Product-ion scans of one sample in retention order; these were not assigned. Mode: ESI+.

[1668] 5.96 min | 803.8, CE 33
519.4;303, 520.5;104, 521.5;999, 522.5;216, 523.5;862, 524.5;213, 525.6;97, 526.6;25, 621.7;20, 745.7;57

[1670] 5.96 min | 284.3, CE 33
87.9;884, 102.0;999, 107.0;134, 115.9;473, 130.0;237, 144.1;193, 158.2;236, 172.0;204, 186.2;258, 200.2;390, 214.2;419, 228.4;296, 242.2;145, 265.4;122

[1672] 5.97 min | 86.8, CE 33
86.0;82, 86.9;999

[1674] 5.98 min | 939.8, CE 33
347.2;25, 405.4;33, 497.6;66, 521.4;60, 522.6;22, 659.6;879, 660.6;252, 683.6;999, 684.7;306, 777.7;107, 778.8;50

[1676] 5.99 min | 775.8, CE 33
497.4;542, 498.5;119, 519.5;999, 520.6;229

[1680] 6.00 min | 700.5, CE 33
356.8;49, 357.5;237, 358.4;48, 375.4;39, 383.6;29, 413.4;47, 429.3;683, 430.4;133, 631.2;30, 654.7;27, 665.6;46, 681.5;304, 682.6;177, 683.4;999

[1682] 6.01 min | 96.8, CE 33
95.9;999, 96.8;158

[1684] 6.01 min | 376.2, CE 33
341.5;28, 359.1;999

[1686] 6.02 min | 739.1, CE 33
413.7;402, 481.4;483, 482.9;653, 496.6;443, 519.7;396, 535.4;389, 591.6;292, 665.0;394, 705.9;435, 707.0;999, 707.8;874, 709.0;459, 719.6;639, 721.9;450

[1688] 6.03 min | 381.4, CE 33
268.4;999, 312.0;302, 312.9;595, 349.6;137, 362.9;272, 363.9;408, 381.2;462

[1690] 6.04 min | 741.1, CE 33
381.4;999

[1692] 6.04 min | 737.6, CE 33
481.4;444, 506.5;270, 519.7;228, 535.7;264, 557.6;345, 576.7;241, 593.4;296, 649.2;230, 692.9;259, 703.8;293, 705.6;999, 706.8;221, 717.6;220, 719.7;280

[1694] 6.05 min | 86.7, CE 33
55.0;1, 68.9;1, 86.8;999

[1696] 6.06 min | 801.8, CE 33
519.4;44, 521.4;999, 522.4;243, 523.5;20

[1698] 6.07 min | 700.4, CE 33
269.4;29, 357.4;503, 358.4;79, 375.4;36, 413.4;23, 429.4;999, 430.4;155, 459.5;22, 662.1;39, 664.9;34, 669.4;25, 681.3;350, 682.6;196, 683.5;734

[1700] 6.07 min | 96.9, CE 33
95.9;999, 96.9;274

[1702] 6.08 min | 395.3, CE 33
152.9;999, 264.1;34, 264.9;286

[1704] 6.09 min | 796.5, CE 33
457.3;89, 459.4;100, 495.6;129, 519.5;203, 521.6;227, 522.6;119, 523.6;618, 524.6;158, 549.6;210, 550.8;99, 551.6;147, 599.7;193, 617.6;999, 761.7;86

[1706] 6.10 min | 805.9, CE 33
497.5;230, 519.5;167, 520.7;602, 521.6;999, 522.6;839, 523.5;602, 524.5;513, 525.6;639, 526.4;496, 527.5;112, 538.5;56, 548.8;75, 549.6;388, 605.9;174

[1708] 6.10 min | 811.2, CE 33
417.4;999

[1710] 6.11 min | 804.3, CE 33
463.5;46, 481.6;40, 519.5;646, 520.4;999, 521.5;259, 522.7;99, 523.5;558, 524.5;792, 525.5;46, 605.8;168, 607.0;98, 659.6;32, 784.9;40, 785.6;36

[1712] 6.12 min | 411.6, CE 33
142.0;353, 192.2;261, 271.5;361, 281.5;262, 293.1;361, 364.6;181, 366.5;608, 379.4;193, 385.4;209, 393.5;999, 396.5;260, 397.5;531, 398.3;486, 411.6;355

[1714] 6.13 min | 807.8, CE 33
345.6;197, 413.5;999, 416.4;235, 417.7;162, 578.3;135, 604.7;134, 608.9;169, 636.9;262, 653.6;127, 667.3;170, 719.6;271, 720.9;335, 721.6;288, 774.9;504

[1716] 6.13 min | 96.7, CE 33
95.8;999, 97.0;606

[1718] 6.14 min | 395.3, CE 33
151.9;44, 153.0;999, 264.4;106, 265.0;223

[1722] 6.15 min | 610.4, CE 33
261.3;104, 267.0;142, 313.4;449, 314.5;177, 335.4;343, 336.3;206, 337.4;97, 355.1;999, 573.7;220, 574.7;411, 575.7;112, 591.5;524, 592.5;758, 593.6;85

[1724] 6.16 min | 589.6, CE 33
289.1;30, 306.3;43, 421.4;189, 422.4;36, 477.4;667, 478.5;193, 485.5;35, 513.4;44, 529.4;999, 530.4;466, 531.4;88, 533.4;606, 534.5;180, 557.4;28

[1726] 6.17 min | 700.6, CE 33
357.3;46, 429.3;118, 430.5;29, 681.5;37, 683.4;999

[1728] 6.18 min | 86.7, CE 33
69.0;1, 70.0;1, 86.8;999

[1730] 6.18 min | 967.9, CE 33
405.4;29, 521.5;70, 525.6;37, 681.7;281, 682.8;246, 683.6;999, 684.6;321, 687.6;539, 688.6;195, 803.8;21, 805.8;82, 806.9;37

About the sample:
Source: Nicotiana tabacum
Method: LC-MS positive ion mode, Thermo LTQ
Strain: White Burley
Material: leaf
Data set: M-CMV infected Nicotiana tabacum
